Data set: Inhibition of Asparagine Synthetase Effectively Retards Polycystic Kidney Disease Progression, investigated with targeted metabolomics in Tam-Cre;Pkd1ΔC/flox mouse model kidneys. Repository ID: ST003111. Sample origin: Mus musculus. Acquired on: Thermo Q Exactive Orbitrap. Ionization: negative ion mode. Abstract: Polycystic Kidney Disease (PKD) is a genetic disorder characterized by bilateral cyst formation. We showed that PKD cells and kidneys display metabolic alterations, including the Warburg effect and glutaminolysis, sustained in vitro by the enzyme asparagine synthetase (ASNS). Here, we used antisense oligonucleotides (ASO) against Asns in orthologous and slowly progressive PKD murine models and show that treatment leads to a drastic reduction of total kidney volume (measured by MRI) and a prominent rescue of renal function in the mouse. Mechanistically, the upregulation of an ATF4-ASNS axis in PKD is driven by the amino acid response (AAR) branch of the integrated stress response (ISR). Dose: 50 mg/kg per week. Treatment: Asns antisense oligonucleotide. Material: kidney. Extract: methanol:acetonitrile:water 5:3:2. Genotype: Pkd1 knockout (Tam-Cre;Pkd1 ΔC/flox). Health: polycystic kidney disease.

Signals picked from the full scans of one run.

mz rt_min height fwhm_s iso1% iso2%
492.079 0.66 8.2e4 1 - -
223.933 0.66 6.2e4 2 - -
348.106 0.66 5.8e4 2 - -
122.025 0.66 5.5e4 2 - -
173.082 0.66 6.5e5 1 - -
75.009 0.66 6.2e5 12 - -
108.013 0.66 5.6e5 2 - -
258.992 0.66 5.6e5 1 - -
260.023 0.66 4.1e5 1 - -
284.099 0.66 3.8e5 2 - -
174.088 0.66 3.8e5 2 - -
79.957 0.66 3.7e5 1 - -
125.007 0.66 3.6e5 2 - -
219.045 0.66 3.4e5 1 - -
177.040 0.66 3.4e5 2 - -
127.051 0.66 3.0e5 2 - -
174.077 0.66 2.9e5 3 - -
299.102 0.66 2.8e5 2 - -
130.051 0.66 2.6e5 2 - -
245.114 0.66 2.6e5 1 - -
261.007 0.66 2.6e5 1 - -
197.022 0.66 2.6e5 1 - -
480.184 0.66 2.5e5 1 - -
237.091 0.66 2.3e5 1 - -
394.112 0.66 2.1e5 2 - -
113.036 0.66 2.1e5 5 - -
818.277 0.66 2.0e5 1 - -
300.120 0.66 1.9e5 1 - -
321.130 0.66 1.7e5 2 - -
314.101 0.66 1.3e5 1 - -
269.088 0.66 1.3e5 3 - -
280.104 0.66 1.1e5 4 - -
201.088 0.66 1.1e5 2 - -
158.939 0.66 1.1e5 2 - -
317.114 0.66 1.1e5 1 - -
221.958 0.66 9.8e4 5 - -
88.988 0.66 6.6e4 3 - -
174.955 0.66 6.2e4 2 - -
136.052 0.66 5.7e4 3 - -
299.969 0.66 5.5e4 2 - -
220.119 0.66 6.4e5 1 - -
306.086 0.66 6.1e5 1 - -
373.149 0.66 5.6e5 1 - -
285.113 0.66 5.2e5 1 - -
143.035 0.66 4.1e5 1 - -
423.030 0.66 3.6e5 1 - -
206.103 0.66 3.6e5 1 - -
410.127 0.66 3.2e5 1 - -
146.082 0.66 3.2e5 1 - -
97.041 0.66 2.4e5 31 - -
131.035 0.66 2.3e5 2 - -
86.025 0.66 2.3e5 8 - -
164.039 0.66 1.6e5 1 - -
91.004 0.66 1.6e5 2 - -
125.004 0.66 1.6e5 2 - -
288.076 0.66 1.6e5 1 - -
496.180 0.66 1.4e5 2 - -
311.110 0.66 1.1e5 1 - -
227.077 0.66 1.1e5 2 - -
95.025 0.66 1.0e5 4 - -
426.162 0.66 1.0e5 1 - -
87.020 0.66 7.2e4 3 - -
374.031 0.66 6.2e4 2 - -
196.073 0.67 6.5e5 1 - -
113.024 0.67 5.8e5 2 - -
102.056 0.67 3.3e5 1 - -
193.072 0.67 3.2e5 1 - -
149.046 0.67 2.6e5 2 - -
296.110 0.67 2.3e5 1 - -
364.092 0.67 1.8e5 1 - -
65.015 0.67 1.1e5 3 - -
377.086 0.67 9.1e4 2 - -
507.150 0.67 8.9e4 1 - -
341.109 0.67 5.0e5 1 - -
401.130 0.67 4.7e5 2 - -
253.093 0.67 4.2e5 1 - -
250.072 0.67 4.0e5 1 - -
162.077 0.67 3.5e5 1 - -
387.114 0.67 3.3e5 2 - -
503.162 0.67 2.0e5 1 - -
628.176 0.67 1.9e5 1 - -
192.034 0.67 1.5e5 1 - -
125.036 0.67 9.8e4 3 - -
203.104 0.68 5.8e5 1 - -
275.023 0.68 4.8e5 1 - -
256.059 0.68 3.5e5 1 - -
563.183 0.68 3.3e5 2 - -
625.186 0.68 1.3e5 3 - -
100.040 0.68 7.3e4 4 - -
195.033 0.68 6.5e5 1 - -
217.119 0.68 6.3e5 1 - -
228.081 0.68 6.2e5 1 - -
179.035 0.68 5.8e5 1 - -
383.114 0.68 5.6e5 1 - -
181.051 0.68 5.6e5 1 - -
115.040 0.68 5.5e5 1 - -
144.067 0.68 5.2e5 1 - -
239.115 0.68 5.1e5 1 - -
187.109 0.68 4.9e5 2 - -
155.046 0.68 4.3e5 1 - -
307.151 0.68 4.3e5 1 - -
217.108 0.68 4.1e5 1 - -
163.061 0.68 3.5e5 1 - -
360.071 0.68 3.4e5 1 - -
171.066 0.68 3.2e5 1 - -
117.056 0.68 2.8e5 2 - -
159.066 0.68 2.7e5 1 - -
153.031 0.68 1.7e5 1 - -
160.038 0.68 1.1e5 9 - -
201.113 0.69 6.2e5 1 - -
203.997 0.69 6.0e5 1 - -
321.044 0.69 5.2e5 1 - -
334.076 0.69 4.9e5 1 - -
160.062 0.69 4.5e5 1 - -
137.036 0.69 4.5e5 1 - -
245.078 0.69 4.1e5 1 - -
233.030 0.69 3.8e5 1 - -
261.134 0.69 3.7e5 1 - -
85.030 0.69 3.6e5 1 - -
215.093 0.69 3.4e5 1 - -
304.104 0.69 3.3e5 1 - -
145.014 0.69 3.2e5 1 - -
168.989 0.69 3.0e5 2 - -
171.103 0.69 2.8e5 1 - -
219.015 0.69 2.8e5 1 - -
72.009 0.69 2.6e5 10 - -
83.014 0.69 2.0e5 1 - -
87.045 0.69 1.8e5 2 - -
212.979 0.69 1.6e5 1 - -
340.126 0.69 1.4e5 2 - -
184.059 0.69 6.3e5 1 - -
362.081 0.69 5.8e5 1 - -
280.078 0.69 5.5e5 1 - -
134.047 0.69 5.0e5 1 - -
165.075 0.69 4.9e5 1 - -
230.047 0.69 4.9e5 1 - -
266.089 0.69 4.4e5 1 - -
398.120 0.69 4.0e5 3 - -
222.098 0.69 2.8e5 1 - -
202.072 0.69 2.8e5 1 - -
209.067 0.69 2.8e5 2 - -
220.083 0.69 1.9e5 2 - -
242.065 0.69 1.7e5 1 - -
239.040 0.69 1.6e5 2 - -
196.060 0.69 9.1e4 4 - -
232.059 0.70 5.4e5 1 - -
376.096 0.70 4.7e5 1 - -
194.989 0.70 4.5e5 5 - -
191.995 0.70 3.0e5 2 - -
444.084 0.70 3.0e5 1 - -
410.081 0.70 2.4e5 1 - -
170.044 0.70 2.3e5 3 - -
186.038 0.70 1.8e5 1 - -
356.001 0.70 1.7e5 2 - -
113.024 0.70 1.6e5 2 - -
222.015 0.70 1.3e5 2 - -
396.064 0.70 1.2e5 1 - -
548.110 0.70 8.8e4 2 - -
273.998 0.70 8.5e4 1 - -
87.020 0.70 6.9e4 2 - -
523.001 0.70 5.8e5 2 15 -
413.003 0.70 4.4e5 2 - -
331.000 0.70 4.1e5 6 - -
370.017 0.70 3.4e5 2 - -
288.014 0.70 3.0e5 1 - -
687.008 0.70 2.9e5 2 - -
642.981 0.70 2.5e5 1 - -
480.123 0.70 2.3e5 1 - -
227.065 0.70 2.3e5 4 - -
156.028 0.70 2.2e5 3 - -
508.985 0.70 1.9e5 2 - -
534.023 0.70 1.9e5 2 - -
495.006 0.70 1.8e5 3 - -
384.104 0.70 1.7e5 1 - -
724.984 0.70 1.7e5 1 - -
478.975 0.70 1.7e5 5 - -
438.004 0.70 1.6e5 2 - -
562.126 0.70 1.6e5 2 - -
396.972 0.70 1.4e5 6 - -
628.965 0.70 1.2e5 1 - -
466.107 0.70 1.2e5 1 - -
364.961 0.70 1.2e5 3 - -
520.007 0.70 1.1e5 2 - -
602.010 0.70 1.0e5 1 - -
644.129 0.70 8.4e4 2 - -
509.022 0.70 4.2e5 5 - -
574.994 0.70 3.5e5 5 - -
605.004 0.70 3.4e5 2 25 -
783.026 0.70 3.3e5 1 19 -
797.042 0.70 3.1e5 2 - -
656.997 0.70 3.0e5 2 - -
452.020 0.70 2.9e5 2 - -
560.978 0.70 2.8e5 1 - -
309.104 0.70 2.6e5 5 - -
492.991 0.70 2.6e5 5 - -
307.027 0.70 2.5e5 6 - -
739.000 0.70 1.9e5 2 - -
865.029 0.70 1.7e5 1 - -
344.979 0.70 1.7e5 2 - -
236.065 0.70 1.6e5 4 - -
769.010 0.70 1.6e5 1 - -
806.987 0.70 1.5e5 1 - -
616.026 0.70 1.4e5 2 - -
879.045 0.70 1.3e5 1 - -
821.003 0.70 1.2e5 2 - -
316.984 0.70 1.2e5 2 - -
285.086 0.70 9.2e4 2 - -
546.962 0.70 9.1e4 2 - -
903.006 0.70 9.1e4 2 - -
70.338 0.70 7.3e4 2 - -
473.110 0.71 2.4e5 5 - -
317.977 0.71 1.5e5 7 - -
295.089 0.71 1.3e5 5 - -
784.984 0.71 1.2e5 3 - -
637.117 0.71 9.8e4 2 - -
644.939 0.71 9.2e4 2 - -
714.003 0.71 8.4e4 1 - -
204.086 0.71 7.9e4 2 - -
577.009 0.71 7.8e4 2 - -
389.154 0.71 5.8e4 2 - -
813.016 0.71 3.0e5 5 23 -
895.019 0.71 1.4e5 3 - -
688.964 0.71 8.3e4 2 - -
141.008 0.71 7.8e4 2 - -
180.088 0.71 6.8e4 2 - -
623.101 0.71 6.0e4 2 - -
128.005 0.72 4.5e5 6 - -
538.975 0.72 4.1e5 5 17 -
620.978 0.72 3.2e5 5 20 -
799.000 0.72 2.6e5 3 - -
389.030 0.72 2.5e5 2 - -
377.092 0.72 1.7e5 5 - -
141.011 0.72 1.4e5 2 - -
836.977 0.72 1.3e5 5 - -
555.114 0.72 1.3e5 4 - -
910.992 0.72 1.3e5 5 - -
472.985 0.72 1.0e5 5 - -
127.997 0.72 1.0e5 5 - -
95.025 0.72 9.1e4 2 - -
639.075 0.72 8.7e4 4 - -
549.997 0.72 8.0e4 2 - -
388.022 0.72 5.7e4 2 - -
828.989 0.72 2.6e5 5 - -
702.981 0.72 2.5e5 2 - -
814.974 0.72 2.0e5 5 - -
740.958 0.72 1.8e5 5 - -
881.002 0.72 1.6e5 2 - -
467.994 0.72 1.2e5 2 - -
822.961 0.72 1.2e5 4 - -
591.025 0.72 1.1e5 3 - -
653.091 0.72 8.7e4 3 - -
524.959 0.72 7.4e4 4 - -
606.962 0.72 7.4e4 2 - -
557.072 0.72 6.1e4 4 - -
650.013 0.73 2.9e5 5 50 -
399.980 0.73 8.9e4 5 - -
734.970 0.73 7.9e4 4 - -
385.991 0.73 7.6e4 2 - -
391.107 0.73 2.8e5 5 - -
471.034 0.73 1.5e5 3 - -
308.980 0.73 1.1e5 4 - -
264.016 0.73 9.4e4 5 - -
419.114 0.73 9.4e4 5 - -
174.108 0.73 5.9e4 4 - -
718.955 0.74 1.7e5 4 - -
378.055 0.74 8.0e4 2 - -
243.075 0.74 1.3e5 5 - -
481.983 0.74 9.6e4 4 - -
733.974 0.74 9.5e4 4 - -
475.069 0.74 8.6e4 4 - -
853.954 0.74 5.7e4 3 - -
435.087 0.74 5.6e4 4 - -
430.935 0.74 5.3e4 5 - -
255.107 0.75 3.8e5 5 - -
635.997 0.75 1.7e5 5 - -
390.943 0.75 1.5e5 4 - -
920.938 0.75 1.2e5 4 - -
846.921 0.75 9.0e4 3 - -
689.948 0.75 6.9e4 3 - -
393.066 0.75 6.9e4 4 - -
616.944 0.75 6.8e4 3 - -
756.932 0.75 1.7e5 4 - -
569.968 0.75 1.7e5 4 - -
241.092 0.75 1.3e5 5 - -
459.095 0.75 1.2e5 5 - -
652.967 0.75 1.0e5 4 - -
660.913 0.75 9.3e4 4 - -
199.070 0.75 9.2e4 3 - -
652.926 0.75 8.1e4 5 - -
361.993 0.75 7.6e4 5 - -
562.936 0.75 7.0e4 5 - -
540.933 0.75 6.6e4 4 - -
213.086 0.75 4.9e5 6 - -
158.989 0.75 4.8e5 5 - -
428.977 0.75 3.0e5 5 - -
472.946 0.75 1.8e5 5 - -
307.985 0.75 1.5e5 5 - -
337.111 0.75 1.4e5 5 - -
747.989 0.75 1.3e5 4 - -
772.906 0.75 1.3e5 3 - -
407.081 0.75 1.3e5 4 - -
571.087 0.75 1.1e5 4 - -
267.074 0.75 9.2e4 2 - -
636.993 0.75 8.7e4 4 - -
325.079 0.75 8.5e4 4 - -
726.942 0.75 7.2e4 2 - -
673.974 0.75 7.0e4 4 - -
202.073 0.75 6.0e4 2 - -
322.995 0.76 3.9e5 5 - -
230.047 0.76 2.6e5 2 - -
389.988 0.76 2.1e5 5 - -
419.977 0.76 1.9e5 4 - -
148.044 0.76 1.7e5 3 - -
131.083 0.76 1.6e5 7 - -
630.960 0.76 1.1e5 4 - -
570.963 0.76 1.1e5 4 - -
748.985 0.76 1.0e5 4 - -
586.937 0.76 7.6e4 3 - -
346.974 0.76 3.5e5 5 - -
248.997 0.76 3.0e5 6 - -
576.952 0.76 2.3e5 5 - -
554.949 0.76 2.2e5 5 - -
838.934 0.76 1.7e5 4 - -
526.954 0.76 1.7e5 4 - -
896.977 0.76 1.3e5 4 - -
240.992 0.76 1.0e5 4 - -
646.934 0.76 1.0e5 4 - -
554.989 0.76 9.8e4 4 - -
744.911 0.76 7.5e4 2 - -
228.064 0.76 7.5e4 3 - -
928.924 0.76 7.4e4 4 - -
414.962 0.76 6.5e4 3 - -
577.009 0.76 5.5e4 2 - -
746.986 0.77 6.5e5 4 - -
650.968 0.77 6.1e5 5 - -
458.967 0.77 4.6e5 4 15 15
516.951 0.77 4.4e5 4 16 23
456.972 0.77 4.0e5 5 - -
374.969 0.77 3.9e5 5 - -
166.994 0.77 3.0e5 8 - -
292.966 0.77 2.7e5 5 - -
420.972 0.77 2.7e5 4 - -
704.918 0.77 2.4e5 3 - -
636.952 0.77 2.3e5 5 - -
494.949 0.77 2.0e5 5 - -
489.085 0.77 1.6e5 4 - -
113.993 0.77 1.5e5 5 - -
129.006 0.77 1.4e5 6 - -
830.948 0.77 1.4e5 4 - -
868.924 0.77 1.4e5 4 - -
622.973 0.77 1.2e5 4 - -
556.944 0.77 1.1e5 3 - -
884.899 0.77 9.3e4 2 - -
936.912 0.77 8.3e4 3 - -
763.941 0.77 8.0e4 2 - -
480.933 0.77 7.8e4 3 - -
362.988 0.77 7.4e4 4 - -
712.963 0.77 6.8e4 4 - -
373.003 0.77 5.8e4 2 - -
680.957 0.77 5.5e5 4 20 18
598.954 0.77 5.4e5 3 16 29
590.968 0.77 4.9e5 4 23 -
688.944 0.77 4.5e5 4 - -
606.942 0.77 4.3e5 4 15 -
524.996 0.77 4.3e5 4 18 -
732.971 0.77 4.2e5 5 - -
762.960 0.77 3.8e5 3 26 24
508.964 0.77 3.6e5 5 - -
666.942 0.77 3.4e5 4 - -
770.947 0.77 3.4e5 4 - -
672.971 0.77 3.2e5 5 - -
584.939 0.77 3.1e5 4 - -
658.955 0.77 2.9e5 5 - -
410.987 0.77 2.9e5 6 - -
754.973 0.77 2.4e5 5 23 -
844.963 0.77 2.2e5 2 - -
553.994 0.77 2.2e5 5 - -
502.936 0.77 2.1e5 4 - -
852.950 0.77 2.1e5 3 - -
592.926 0.77 2.1e5 5 - -
786.921 0.77 2.0e5 3 - -
696.931 0.77 1.9e5 3 - -
778.934 0.77 1.7e5 2 - -
328.984 0.77 1.7e5 5 - -
390.982 0.77 1.6e5 5 - -
606.999 0.77 1.4e5 4 - -
926.966 0.77 1.3e5 1 - -
764.918 0.77 1.3e5 4 - -
570.923 0.77 1.2e5 3 - -
934.953 0.77 1.1e5 4 - -
854.909 0.77 1.1e5 4 - -
682.915 0.77 1.1e5 3 - -
950.928 0.77 9.4e4 3 - -
860.938 0.77 9.1e4 4 - -
668.940 0.77 8.1e4 3 - -
728.937 0.77 8.1e4 4 - -
405.962 0.77 7.2e4 5 - -
578.910 0.77 6.4e4 4 - -
584.961 0.77 6.2e4 3 - -
870.882 0.77 6.0e4 2 - -
